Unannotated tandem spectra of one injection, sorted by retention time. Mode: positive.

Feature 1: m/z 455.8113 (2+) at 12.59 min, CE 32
81.0700[7]
84.0809[35]
86.0967[6]
130.0868[7]
263.1748[5]
402.3038[10]
415.2885[6]
424.2927[9]
424.8025[7]
432.8062[5]
433.2956[15]
433.8060[9]
437.7990[7]
438.2961[9]
446.2899[15]
446.8065[29]
447.2990[38]
448.3075[16]
455.8109[100]
463.3145[9]
464.3169[5]
465.3240[6]

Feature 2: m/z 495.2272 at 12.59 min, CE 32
114.1029[6]
185.0113[5]
189.0053[6]
303.1631[5]
357.1754[23]
375.1867[57]
377.2049[5]
383.1901[4]
389.1922[3]
391.1768[5]
393.1663[13]
401.1999[54]
419.2116[100]
433.2285[6]
437.2300[4]
445.1883[15]
463.1964[33]
485.7967[3]

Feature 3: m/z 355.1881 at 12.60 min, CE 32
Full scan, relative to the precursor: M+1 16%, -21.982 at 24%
337.1787[2]
355.1871[100]

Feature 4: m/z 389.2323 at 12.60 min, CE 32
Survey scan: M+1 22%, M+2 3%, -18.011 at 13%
81.0699[14]
117.0696[21]
129.0699[34]
131.0858[50]
143.0863[20]
145.1022[21]
173.1331[19]
185.1329[32]
187.1486[16]
209.1327[20]
227.1431[14]
265.1931[12]
283.2019[12]
301.2172[54]
315.2302[18]
325.2192[33]
343.2265[100]
353.2113[25]
357.1895[23]
371.2224[27]
375.1880[20]
389.2363[84]

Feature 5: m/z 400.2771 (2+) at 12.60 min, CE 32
81.0698[24]
84.0810[100]
114.1032[35]
281.1905[22]
299.2006[47]
300.2017[22]
301.2175[32]
318.2138[28]
341.2559[47]
341.7521[27]
350.2561[66]
350.7609[23]
359.2627[34]
364.2549[33]
373.2602[79]
381.7589[23]
382.2683[64]
390.7590[26]
391.2716[54]
445.3060[25]
463.3153[34]
465.3390[52]

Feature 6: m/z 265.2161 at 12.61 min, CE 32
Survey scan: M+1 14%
67.0544[65]
81.0700[100]
93.0696[19]
95.0855[83]
107.0861[18]
109.1014[40]
121.1017[22]
123.1161[26]
135.1159[24]
137.1324[28]
145.1022[10]
149.1319[14]
151.1484[13]
159.1170[17]
177.1266[11]
195.1380[14]
202.9854[15]
220.9949[21]
227.9543[12]
237.9081[15]
247.2050[10]
265.2123[54]

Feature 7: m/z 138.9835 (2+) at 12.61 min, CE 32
62.9906[100]

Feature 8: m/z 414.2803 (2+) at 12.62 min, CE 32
67.0544[12]
70.0652[20]
72.0810[12]
114.1027[86]
175.1198[19]
299.2010[18]
301.2171[31]
355.7547[21]
364.7615[14]
386.7639[13]
387.2662[16]
388.2828[13]
390.2963[12]
395.7585[15]
396.2699[36]
396.7679[16]
405.2746[87]
405.7755[32]
414.2797[100]
447.3315[30]
448.3373[12]
449.3484[21]

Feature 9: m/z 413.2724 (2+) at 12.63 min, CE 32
70.0656[4]
81.0700[4]
114.1027[13]
142.9395[4]
151.1118[4]
189.0163[4]
299.2039[4]
301.1401[12]
346.2508[3]
355.2586[6]
355.7599[3]
364.2622[6]
377.2534[6]
386.2607[6]
394.7321[4]
395.2648[10]
395.7653[4]
403.7394[6]
404.2679[10]
404.7730[6]
413.2696[100]
447.3341[6]

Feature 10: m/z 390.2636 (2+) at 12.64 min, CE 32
55.0547[33]
81.0702[40]
83.0859[27]
84.0807[98]
85.0286[34]
95.0853[23]
114.1027[86]
131.0866[28]
299.2021[70]
308.2114[28]
340.2451[47]
340.7437[33]
344.2315[24]
349.2515[100]
349.7512[43]
354.2194[37]
358.2591[39]
372.2350[89]
381.2614[80]
419.3030[22]
445.3127[21]
463.3070[36]

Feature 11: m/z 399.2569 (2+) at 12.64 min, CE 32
67.0540[20]
71.0850[19]
72.0806[18]
81.0699[20]
84.0809[62]
114.1029[100]
147.1111[24]
151.1120[24]
215.1431[22]
299.2005[90]
308.2054[25]
317.2086[31]
340.2399[25]
349.2505[43]
358.2560[37]
372.2592[40]
381.2527[46]
381.7523[25]
390.2584[69]
390.7588[26]
419.3013[31]
463.3059[30]

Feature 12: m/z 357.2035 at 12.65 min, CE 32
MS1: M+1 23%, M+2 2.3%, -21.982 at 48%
339.1890[1]
357.2022[100]

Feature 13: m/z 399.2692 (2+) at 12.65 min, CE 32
81.0695[35]
83.0852[22]
84.0807[98]
114.1023[47]
299.2032[48]
308.2057[28]
317.2096[30]
331.2309[27]
340.2429[41]
349.2516[100]
349.7489[38]
358.2560[70]
358.7543[32]
363.2430[25]
367.2578[21]
372.2520[57]
372.7489[27]
381.2635[84]
381.7570[37]
390.2604[55]
390.7512[27]
463.3195[20]

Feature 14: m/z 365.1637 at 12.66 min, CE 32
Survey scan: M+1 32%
72.0159[11]
186.1092[13]
202.8742[19]
218.8682[53]
220.8853[25]
239.0219[24]
265.0742[17]
275.0975[20]
295.0857[36]
303.1293[12]
313.0951[15]
318.9236[19]
321.1387[36]
336.9342[100]
351.1456[90]

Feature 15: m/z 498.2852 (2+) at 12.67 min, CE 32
81.0702[3]
91.0546[2]
95.0490[2]
107.0493[12]
119.0495[9]
121.0655[3]
123.0445[17]
147.0452[10]
165.0533[13]
271.1293[2]
298.1463[3]
334.2391[5]
398.2016[3]
452.2800[4]
454.3000[4]
466.2903[3]
466.7705[2]
475.2762[3]
480.2766[7]
489.2729[17]
489.7781[9]
498.2899[100]

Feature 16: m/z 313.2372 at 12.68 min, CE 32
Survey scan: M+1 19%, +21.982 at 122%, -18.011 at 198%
57.0702[11]
67.0543[10]
81.0698[15]
85.1012[62]
91.0544[26]
93.0698[9]
95.0857[19]
113.0962[100]
121.1018[22]
139.1122[15]
141.1276[10]
147.1169[13]
149.0237[12]
149.0962[10]
155.1066[14]
165.1284[21]
167.1082[11]
183.1396[19]
277.2155[35]
281.0505[14]
295.2264[82]
299.0617[47]

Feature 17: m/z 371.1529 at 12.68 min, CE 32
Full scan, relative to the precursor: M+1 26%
56.9649[26]
84.9594[4]
105.0008[5]
151.0057[4]
183.0700[8]
201.0529[4]
201.0858[4]
220.8834[5]
229.0883[7]
247.0990[27]
261.0785[8]
263.0572[20]
265.1111[19]
279.0878[16]
281.0647[5]
304.9413[5]
322.9542[5]
325.2187[5]
327.1618[9]
345.1737[5]
353.2153[8]
371.1579[100]

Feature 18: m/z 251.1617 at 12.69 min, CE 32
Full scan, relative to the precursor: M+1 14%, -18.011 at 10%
80.9472[5]
84.9599[9]
98.9843[100]
99.0805[6]
143.0002[7]
161.0107[17]
167.0873[6]
173.0117[28]
174.9924[8]
181.1003[9]
188.9708[9]
195.1158[5]
206.9793[11]
218.9780[8]
219.0175[8]
219.0564[5]
222.9435[4]
236.9911[10]

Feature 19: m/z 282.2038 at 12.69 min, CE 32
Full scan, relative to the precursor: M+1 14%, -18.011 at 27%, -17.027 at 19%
84.9604[3]
250.1782[100]
264.1874[3]
282.2060[86]

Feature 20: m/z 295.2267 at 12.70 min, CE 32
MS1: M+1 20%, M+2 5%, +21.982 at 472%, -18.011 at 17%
67.0545[10]
69.0701[7]
81.0703[11]
93.0703[8]
95.0858[9]
97.1013[8]
99.0805[9]
107.0861[9]
109.1011[10]
121.1017[7]
125.0957[10]
149.0602[13]
151.1128[9]
165.1269[13]
189.1127[9]
190.8724[7]
208.8822[13]
236.8794[15]
250.8922[15]
268.9064[8]
277.2164[53]
295.2310[100]

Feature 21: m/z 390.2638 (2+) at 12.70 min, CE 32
55.0545[25]
67.0546[20]
81.0699[35]
83.0859[24]
84.0809[100]
85.0290[19]
91.0546[21]
299.2003[31]
340.2471[91]
340.7443[41]
344.2265[25]
349.2499[96]
349.7514[48]
358.2554[39]
358.7581[31]
363.2471[24]
372.2503[79]
372.7512[31]
376.2019[29]
381.2587[75]
381.7583[39]
463.3124[22]

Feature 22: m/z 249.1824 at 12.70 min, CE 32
58.9610[1]
84.9605[1]
90.9874[1]
139.0754[1]
152.9485[1]
156.8921[1]
170.9587[2]
174.9011[1]
184.8873[1]
188.9687[2]
202.8956[3]
202.9861[2]
220.9066[2]
220.9947[1]
249.1845[100]

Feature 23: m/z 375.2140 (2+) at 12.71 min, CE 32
70.0592[1]
87.1186[1]
93.7975[1]
226.5911[1]
343.2317[2]
357.2047[4]
373.1711[2]
375.2143[100]
378.2615[3]
393.1906[2]

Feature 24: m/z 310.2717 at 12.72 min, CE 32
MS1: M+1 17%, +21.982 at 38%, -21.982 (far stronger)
55.0548[5]
69.0337[3]
72.9369[3]
84.9597[88]
87.0443[3]
102.9706[4]
124.9912[7]
143.0023[10]
149.0604[10]
161.0126[4]
205.0195[4]
209.8876[3]
219.8739[4]
222.0369[4]
223.0299[8]
229.0359[3]
241.0383[24]
255.0537[3]
279.0573[10]
282.0182[3]
297.0649[51]
310.2731[100]

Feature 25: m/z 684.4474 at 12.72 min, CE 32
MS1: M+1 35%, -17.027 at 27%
105.0686[5]
138.0909[7]
152.1076[9]
348.2150[10]
350.2321[32]
455.7387[5]
666.4285[31]
673.2145[6]
684.4471[100]

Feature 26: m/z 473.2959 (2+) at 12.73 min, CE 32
81.0700[3]
84.0809[3]
107.0493[11]
119.0494[10]
123.0442[18]
147.0444[11]
164.0471[3]
165.0548[12]
248.1649[5]
334.2400[5]
404.3167[3]
430.2952[3]
432.2821[2]
441.2902[4]
448.3055[10]
450.2943[5]
450.7986[3]
455.2924[4]
463.8018[4]
464.2907[20]
464.7924[11]
473.2969[100]

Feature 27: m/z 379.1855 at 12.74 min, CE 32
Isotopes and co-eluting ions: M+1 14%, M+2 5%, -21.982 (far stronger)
95.0837[34]
191.7958[38]
285.0770[66]
302.7989[33]
343.2224[96]
347.1332[71]
351.1434[100]
361.2425[41]
365.1369[65]

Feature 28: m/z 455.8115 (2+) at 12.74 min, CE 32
81.0702[7]
84.0809[100]
128.0701[10]
130.0865[40]
316.2285[7]
411.2797[10]
412.2950[6]
414.7913[7]
424.2859[7]
428.3123[11]
437.8031[40]
438.3005[17]
441.9078[7]
446.2991[15]
446.8070[29]
447.3060[21]
448.3065[13]
745.4998[7]
763.5195[22]
764.5189[8]
781.5366[10]
782.5361[6]

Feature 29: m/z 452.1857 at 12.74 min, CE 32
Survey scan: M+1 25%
55.9349[15]
63.9793[11]
81.0700[18]
107.0485[18]
119.0513[17]
123.0449[19]
274.0276[20]
289.0524[27]
302.7794[14]
388.1370[100]
408.2871[63]
420.1553[21]
434.2307[29]
442.7888[14]
443.2750[23]

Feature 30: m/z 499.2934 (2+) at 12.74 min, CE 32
80.3157[3]
84.0802[5]
107.0498[14]
119.0495[8]
120.0518[3]
121.0649[5]
123.0435[19]
147.0448[10]
165.0556[11]
458.7792[4]
466.7910[3]
467.2867[5]
476.2913[7]
480.7606[4]
481.2828[6]
489.7762[8]
490.2864[12]
490.7921[8]
499.2969[100]

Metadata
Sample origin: Homo sapiens
Mass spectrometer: Thermo Q Exactive HF-X Orbitrap
Birth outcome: Live birth
Material: seminal plasma
Clinical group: low semen quality
Sample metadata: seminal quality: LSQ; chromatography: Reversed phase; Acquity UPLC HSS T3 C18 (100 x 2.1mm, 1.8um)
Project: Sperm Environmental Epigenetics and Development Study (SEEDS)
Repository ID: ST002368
